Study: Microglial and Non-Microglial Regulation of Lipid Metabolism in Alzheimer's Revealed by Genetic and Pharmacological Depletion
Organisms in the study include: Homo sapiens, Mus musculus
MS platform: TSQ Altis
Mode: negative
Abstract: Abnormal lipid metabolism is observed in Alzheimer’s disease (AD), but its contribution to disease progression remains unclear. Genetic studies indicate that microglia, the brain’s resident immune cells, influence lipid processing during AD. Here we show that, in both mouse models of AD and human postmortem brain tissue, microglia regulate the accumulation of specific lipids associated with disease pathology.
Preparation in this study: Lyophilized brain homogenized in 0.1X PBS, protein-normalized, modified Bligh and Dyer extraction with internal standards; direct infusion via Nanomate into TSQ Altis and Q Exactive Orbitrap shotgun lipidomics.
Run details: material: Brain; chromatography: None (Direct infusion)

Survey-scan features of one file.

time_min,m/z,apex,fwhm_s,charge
0.36,956.9,2.4e4,5,-
0.37,681.3,9.0e4,5,-
0.37,749.3,6.4e4,14,-
0.37,602.5,5.3e4,14,-
0.37,626.5,4.7e4,12,-
0.37,757.2,4.3e4,15,-
0.37,947.8,3.7e4,9,1
0.37,985.3,3.5e4,6,-
0.37,731.9,3.4e4,14,-
0.37,606.0,2.9e4,4,-
0.37,671.0,2.8e4,15,-
0.37,623.0,2.7e4,10,-
0.37,983.7,2.7e4,5,-
0.39,662.2,4.6e4,4,-
0.39,692.1,4.4e4,6,-
0.39,715.5,4.2e4,10,-
0.39,988.6,3.6e4,8,-
0.39,905.2,3.2e4,6,-
0.39,961.6,3.2e4,6,-
0.39,985.8,3.0e4,6,-
0.39,992.1,2.9e4,12,-
0.39,612.6,2.3e4,14,-
0.39,606.8,2.0e4,4,-
0.39,947.1,1.8e4,2,-
0.40,904.5,9.5e4,5,-
0.40,814.4,7.7e4,13,-
0.40,910.4,6.1e4,4,-
0.40,718.7,5.6e4,8,-
0.40,912.5,4.3e4,38,-
0.40,990.4,3.8e4,4,-
0.40,954.2,3.7e4,6,-
0.40,656.7,3.6e4,8,-
0.40,704.9,3.5e4,9,-
0.40,828.9,3.3e4,10,-
0.40,696.9,3.3e4,4,-
0.40,676.4,3.3e4,5,-
0.40,931.4,3.2e4,18,-
0.40,997.3,2.5e4,5,-
0.40,690.8,1.9e4,6,-
0.41,658.3,1.2e5,5,1
0.41,831.5,7.2e4,9,-
0.41,677.8,7.0e4,5,-
0.41,702.7,6.3e4,10,-
0.41,641.7,4.5e4,7,-
0.41,672.9,4.4e4,25,-
0.41,943.5,3.9e4,8,-
0.41,754.0,3.8e4,7,-
0.41,604.7,3.6e4,12,-
0.41,707.6,2.5e4,8,-
0.41,623.8,1.5e4,7,-
0.43,682.5,8.7e4,13,-
0.43,781.5,5.9e4,14,-
0.43,695.0,5.5e4,5,-
0.43,636.8,3.9e4,5,-
0.43,626.9,3.9e4,8,-
0.43,650.7,3.7e4,7,-
0.43,608.5,3.5e4,18,-
0.43,619.9,3.2e4,13,-
0.43,914.0,3.1e4,5,-
0.44,800.5,6.1e4,7,-
0.44,799.8,5.1e4,5,-
0.44,633.6,4.0e4,8,-
0.44,620.4,3.3e4,16,-
0.44,957.2,2.8e4,6,1
0.45,644.4,6.4e4,5,-
0.45,994.4,6.2e4,10,1
0.45,658.6,5.8e4,6,-
0.45,741.0,5.5e4,15,-
0.45,979.5,5.4e4,6,-
0.45,831.0,5.2e4,14,-
0.45,617.6,3.1e4,4,-
0.45,971.8,2.2e4,6,-
0.47,900.4,7.0e4,6,-
0.47,942.9,4.7e4,13,1
0.47,967.4,4.3e4,3,-
0.47,960.5,4.3e4,7,-
0.47,911.1,2.5e4,14,-
0.47,975.6,2.4e4,8,-
0.47,696.0,2.2e4,10,-
0.47,697.6,2.2e4,7,-
0.48,867.9,4.4e4,8,-
0.48,944.8,4.2e4,13,-
0.48,783.0,3.6e4,6,-
0.48,925.1,3.0e4,6,-
0.49,634.3,9.7e4,4,-
0.49,730.0,6.0e4,6,-
0.49,992.5,4.7e4,6,-
0.49,675.9,4.6e4,3,-
0.49,871.9,3.7e4,8,-
0.49,982.7,3.6e4,16,-
0.49,613.7,3.5e4,6,-
0.49,956.1,3.2e4,6,-
0.49,802.2,3.0e4,7,-
0.49,991.7,2.7e4,7,-
0.51,815.4,8.1e4,4,-
0.51,683.8,6.1e4,9,-
0.51,898.9,5.5e4,3,1
0.51,932.3,5.4e4,14,-
0.51,803.5,5.2e4,6,-
0.51,618.3,4.4e4,10,-
